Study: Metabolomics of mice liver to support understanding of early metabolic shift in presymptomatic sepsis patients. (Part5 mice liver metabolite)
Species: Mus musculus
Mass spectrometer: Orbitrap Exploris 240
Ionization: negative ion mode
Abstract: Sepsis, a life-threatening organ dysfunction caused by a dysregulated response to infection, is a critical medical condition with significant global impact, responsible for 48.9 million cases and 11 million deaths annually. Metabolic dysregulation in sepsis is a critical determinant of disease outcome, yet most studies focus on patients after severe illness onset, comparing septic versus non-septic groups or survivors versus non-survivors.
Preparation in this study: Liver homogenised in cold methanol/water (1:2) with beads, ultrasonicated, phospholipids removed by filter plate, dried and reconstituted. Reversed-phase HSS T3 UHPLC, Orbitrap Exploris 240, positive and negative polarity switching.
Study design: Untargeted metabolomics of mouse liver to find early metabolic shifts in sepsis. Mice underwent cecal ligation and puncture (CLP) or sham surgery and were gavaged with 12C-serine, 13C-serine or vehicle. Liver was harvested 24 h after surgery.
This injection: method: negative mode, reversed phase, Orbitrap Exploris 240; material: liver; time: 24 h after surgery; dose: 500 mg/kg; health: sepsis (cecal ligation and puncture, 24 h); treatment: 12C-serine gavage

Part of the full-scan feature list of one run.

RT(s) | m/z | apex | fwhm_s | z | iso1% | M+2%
7 | 205.840 | 3.5e5 | 8 | - | - | -
7 | 125.873 | 1.1e6 | 9 | - | - | -
7 | 215.868 | 1.1e6 | 9 | 1 | 2 | 69
7 | 127.870 | 6.7e5 | 9 | - | - | -
7 | 102.949 | 3.3e5 | 6 | - | - | -
8 | 211.918 | 6.0e5 | 11 | 1 | 4 | 30
8 | 167.928 | 3.5e5 | 11 | - | - | -
9 | 177.957 | 5.1e5 | 14 | - | - | -
12 | 145.931 | 2.5e6 | 41 | 1 | 3 | 2
12 | 656.715 | 2.7e5 | 10 | 1 | 27 | 16
12 | 348.859 | 2.6e5 | 52 | - | - | -
12 | 511.793 | 2.4e5 | 10 | 1 | 24 | -
12 | 231.932 | 6.9e5 | 54 | - | - | -
12 | 187.942 | 5.6e5 | 54 | - | - | -
12 | 304.869 | 2.6e5 | 49 | - | - | -
12 | 308.864 | 2.2e5 | 10 | - | - | -
12 | 465.787 | 2.0e5 | 47 | 1 | 36 | 13
13 | 146.939 | 2.7e6 | 15 | 1 | 2 | 1
13 | 190.928 | 1.5e6 | 15 | 1 | 3 | -
13 | 102.949 | 9.2e5 | 6 | - | - | -
13 | 336.859 | 6.9e5 | 11 | 1 | 8 | 21
13 | 98.907 | 4.5e5 | 8 | - | - | -
13 | 136.910 | 2.7e5 | 12 | - | - | -
13 | 326.830 | 2.6e5 | 11 | - | - | -
13 | 307.856 | 2.4e5 | 51 | - | - | -
13 | 494.790 | 1.8e5 | 9 | 1 | 20 | 36
14 | 180.900 | 4.0e5 | 16 | - | - | -
14 | 344.866 | 2.5e5 | 22 | 1 | 16 | -
16 | 132.868 | 1.6e6 | 24 | - | - | -
16 | 136.863 | 5.3e5 | 22 | - | - | -
17 | 134.865 | 1.6e6 | 22 | - | - | -
17 | 155.874 | 7.7e5 | 24 | - | - | -
17 | 198.936 | 9.4e5 | 52 | - | - | -
17 | 157.872 | 5.3e5 | 24 | - | - | -
17 | 232.764 | 1.7e5 | 18 | - | - | -
19 | 170.941 | 2.7e5 | 44 | - | - | -
27 | 146.923 | 2.2e5 | 57 | - | - | -
28 | 68.996 | 2.5e5 | 4 | - | - | -
32 | 197.902 | 6.6e5 | 47 | - | - | -
32 | 199.899 | 2.4e5 | 45 | - | - | -
35 | 68.996 | 3.0e5 | 10 | - | - | -
47 | 145.931 | 1.9e6 | 3 | - | - | -
47 | 127.870 | 8.9e5 | 27 | - | - | -
50 | 102.949 | 3.3e5 | 7 | - | - | -
52 | 225.897 | 2.4e6 | 45 | 1 | 3 | 34
52 | 135.902 | 2.1e6 | 45 | - | - | -
52 | 145.931 | 2.0e6 | 6 | - | - | -
52 | 215.869 | 1.9e6 | 34 | 1 | 2 | 67
52 | 125.873 | 1.5e6 | 34 | - | - | -
52 | 127.870 | 9.9e5 | 12 | 1 | 2 | 15
52 | 137.899 | 6.6e5 | 45 | - | - | -
52 | 207.837 | 4.7e5 | 32 | - | - | -
52 | 116.928 | 2.6e5 | 67 | - | - | -
52 | 100.934 | 2.6e5 | 3 | - | - | -
52 | 129.936 | 2.6e5 | 4 | 1 | 10 | -
52 | 153.913 | 2.1e5 | 45 | - | - | -
52 | 209.834 | 1.8e5 | 22 | - | - | -
52 | 205.840 | 3.9e5 | 34 | - | - | -
52 | 187.874 | 2.0e5 | 40 | - | - | -
52 | 219.863 | 1.9e5 | 33 | - | - | -
55 | 160.842 | 1.8e5 | 6 | - | - | -
55 | 162.839 | 1.8e5 | 7 | - | - | -
57 | 68.996 | 3.5e5 | 8 | - | - | -
59 | 134.988 | 1.8e5 | 23 | - | - | -
60 | 129.936 | 2.1e5 | 4 | - | - | -
60 | 174.956 | 3.5e6 | 4 | 1 | 3 | -
60 | 235.926 | 2.8e6 | 58 | 1 | 4 | 2
60 | 145.931 | 2.3e6 | 9 | - | - | -
60 | 158.979 | 2.1e6 | 4 | 1 | 10 | 14
60 | 207.931 | 9.9e5 | 57 | - | - | -
60 | 130.984 | 9.2e5 | 4 | 1 | 14 | 15
60 | 272.959 | 7.8e5 | 2 | 1 | 23 | 26
60 | 146.961 | 7.4e5 | 4 | 1 | 2 | -
60 | 288.937 | 4.9e5 | 2 | 1 | 15 | 12
60 | 163.941 | 2.8e5 | 56 | - | - | -
60 | 114.989 | 2.4e5 | 4 | - | - | -
60 | 179.936 | 1.9e5 | 56 | - | - | -
61 | 304.908 | 3.4e5 | 4 | 1 | 23 | 25
61 | 136.872 | 1.9e5 | 4 | - | - | -
62 | 170.833 | 3.1e5 | 4 | - | - | -
62 | 168.836 | 1.9e5 | 4 | - | - | -
65 | 112.986 | 9.6e6 | 3 | 1 | 2 | -
65 | 128.960 | 3.0e6 | 3 | - | - | -
65 | 248.960 | 1.1e6 | 3 | - | - | -
65 | 180.973 | 8.1e5 | 3 | - | - | -
65 | 78.959 | 8.0e5 | 3 | - | - | -
65 | 178.880 | 7.9e5 | 2 | - | - | -
65 | 121.913 | 3.9e5 | 2 | - | - | -
65 | 96.970 | 4.1e6 | 3 | - | - | -
65 | 155.874 | 1.6e6 | 3 | - | - | -
65 | 157.872 | 1.1e6 | 3 | - | - | -
66 | 102.957 | 4.2e5 | 2 | - | - | -
66 | 259.022 | 3.8e5 | 4 | - | - | -
67 | 220.814 | 3.4e5 | 3 | - | - | -
67 | 172.842 | 1.8e5 | 2 | - | - | -
67 | 197.808 | 8.4e7 | 3 | 1 | 2 | 47
67 | 195.811 | 7.0e7 | 3 | 1 | 2 | 1
67 | 201.802 | 8.0e6 | 3 | 1 | 2 | 9
67 | 193.816 | 4.0e6 | 3 | - | - | -
67 | 207.837 | 3.2e6 | 3 | 1 | 1 | 31
67 | 205.840 | 2.9e6 | 3 | - | - | -
67 | 202.079 | 1.5e6 | 3 | 1 | 13 | -
67 | 161.850 | 1.1e6 | 3 | - | - | -
67 | 163.847 | 1.1e6 | 3 | - | - | -
67 | 104.035 | 7.5e5 | 3 | - | - | -
67 | 218.817 | 3.0e5 | 3 | - | - | -
67 | 286.978 | 3.0e5 | 2 | - | - | -
67 | 181.966 | 2.2e5 | 3 | - | - | -
67 | 96.960 | 1.9e5 | 9 | - | - | -
67 | 177.845 | 1.8e5 | 3 | - | - | -
67 | 203.844 | 1.8e5 | 3 | - | - | -
68 | 124.007 | 1.1e7 | 3 | 1 | 3 | 4
68 | 110.985 | 1.4e6 | 3 | - | - | -
68 | 78.959 | 1.3e6 | 3 | - | - | -
68 | 154.062 | 7.2e5 | 3 | - | - | -
68 | 127.870 | 5.8e5 | 5 | - | - | -
68 | 249.022 | 4.9e5 | 2 | - | - | -
68 | 132.030 | 4.8e5 | 3 | - | - | -
68 | 165.844 | 3.1e5 | 3 | - | - | -
68 | 193.035 | 2.5e5 | 4 | - | - | -
69 | 271.827 | 6.4e5 | 2 | - | - | -
69 | 273.824 | 6.0e5 | 3 | - | - | -
69 | 168.043 | 5.2e5 | 3 | - | - | -
69 | 235.850 | 4.9e5 | 3 | - | - | -
69 | 228.064 | 4.7e5 | 3 | - | - | -
69 | 237.847 | 3.4e5 | 2 | - | - | -
69 | 275.821 | 1.9e5 | 2 | - | - | -
69 | 300.049 | 1.9e5 | 3 | - | - | -
69 | 178.815 | 1.8e5 | 3 | - | - | -
69 | 160.842 | 1.1e7 | 5 | 1 | 2 | 100
69 | 164.836 | 3.7e6 | 5 | - | - | -
69 | 231.932 | 3.5e6 | 6 | - | - | -
69 | 187.942 | 2.8e6 | 6 | - | - | -
69 | 132.868 | 1.4e6 | 14 | - | - | -
69 | 134.865 | 1.1e6 | 18 | - | - | -
69 | 158.847 | 6.4e5 | 5 | - | - | -
69 | 255.822 | 6.2e5 | 5 | - | - | -
69 | 136.863 | 4.1e5 | 13 | - | - | -
69 | 232.931 | 3.6e5 | 6 | 1 | 16 | -
69 | 166.833 | 3.6e5 | 5 | - | - | -
69 | 229.012 | 3.3e5 | 2 | - | - | -
69 | 188.941 | 2.7e5 | 6 | 1 | 18 | -
69 | 259.816 | 2.2e5 | 6 | - | - | -
70 | 68.996 | 4.5e5 | 5 | - | - | -
70 | 183.848 | 2.9e5 | 4 | - | - | -
71 | 195.051 | 2.2e6 | 3 | 1 | 7 | -
71 | 125.873 | 1.1e6 | 6 | - | - | -
71 | 145.062 | 1.0e6 | 3 | 1 | 4 | -
71 | 215.869 | 9.5e5 | 4 | - | - | -
71 | 187.861 | 6.6e5 | 3 | - | - | -
71 | 257.819 | 6.4e5 | 5 | - | - | -
71 | 217.866 | 6.2e5 | 5 | - | - | -
71 | 189.858 | 4.6e5 | 3 | - | - | -
71 | 219.845 | 3.1e5 | 5 | - | - | -
71 | 221.842 | 2.1e5 | 5 | - | - | -
71 | 324.094 | 1.9e5 | 3 | - | - | -
71 | 283.939 | 1.8e5 | 2 | - | - | -
71 | 242.916 | 6.4e5 | 3 | - | - | -
71 | 225.897 | 4.7e5 | 3 | - | - | -
72 | 339.898 | 1.9e6 | 5 | 1 | 8 | 91
72 | 343.891 | 6.2e5 | 5 | - | - | -
73 | 89.024 | 1.7e6 | 3 | 1 | 3 | -
73 | 313.950 | 4.3e5 | 6 | - | - | -
73 | 151.077 | 3.9e5 | 3 | - | - | -
73 | 124.991 | 3.6e5 | 3 | - | - | -
73 | 170.833 | 3.2e5 | 7 | 1 | 8 | 61
73 | 302.101 | 2.8e5 | 3 | - | - | -
73 | 339.838 | 2.7e5 | 3 | 1 | 20 | 44
73 | 323.979 | 2.3e5 | 5 | 1 | 12 | -
73 | 168.836 | 1.9e5 | 7 | - | - | -
73 | 245.043 | 1.7e5 | 3 | - | - | -
73 | 215.033 | 9.2e6 | 3 | 1 | 7 | 34
73 | 179.056 | 3.2e6 | 3 | 1 | 6 | 1
73 | 112.986 | 2.6e6 | 6 | 1 | 2 | -
73 | 367.105 | 2.1e6 | 3 | 1 | 14 | -
73 | 146.046 | 1.5e6 | 3 | 1 | 4 | -
73 | 225.062 | 6.8e5 | 3 | 1 | 9 | -
73 | 119.035 | 5.5e5 | 3 | 1 | 5 | -
73 | 366.109 | 5.1e5 | 2 | - | - | -
73 | 165.040 | 4.6e5 | 3 | - | - | -
73 | 293.049 | 4.5e5 | 5 | - | - | -
73 | 101.024 | 4.1e5 | 3 | - | - | -
73 | 113.024 | 4.1e5 | 3 | 1 | 4 | -
73 | 161.045 | 3.3e5 | 3 | 1 | 7 | -
73 | 143.035 | 2.1e5 | 3 | - | - | -
73 | 94.981 | 1.9e5 | 3 | - | - | -
74 | 126.905 | 1.7e6 | 3 | - | - | -
74 | 224.803 | 1.0e6 | 3 | - | - | -
74 | 226.801 | 7.5e5 | 3 | - | - | -
75 | 303.921 | 4.2e6 | 5 | 1 | 7 | 61
75 | 68.996 | 8.6e5 | 14 | - | - | -
75 | 307.915 | 4.2e5 | 5 | 1 | 8 | -
75 | 301.926 | 2.7e5 | 5 | - | - | -
75 | 267.944 | 1.1e6 | 5 | 1 | 7 | 33
75 | 139.984 | 1.8e5 | 3 | - | - | -
76 | 277.973 | 2.3e5 | 6 | - | - | -
77 | 205.840 | 7.8e5 | 6 | 1 | 2 | 102
77 | 155.874 | 6.6e5 | 5 | - | - | -
77 | 197.808 | 5.5e5 | 5 | - | - | -
77 | 157.872 | 4.4e5 | 6 | - | - | -
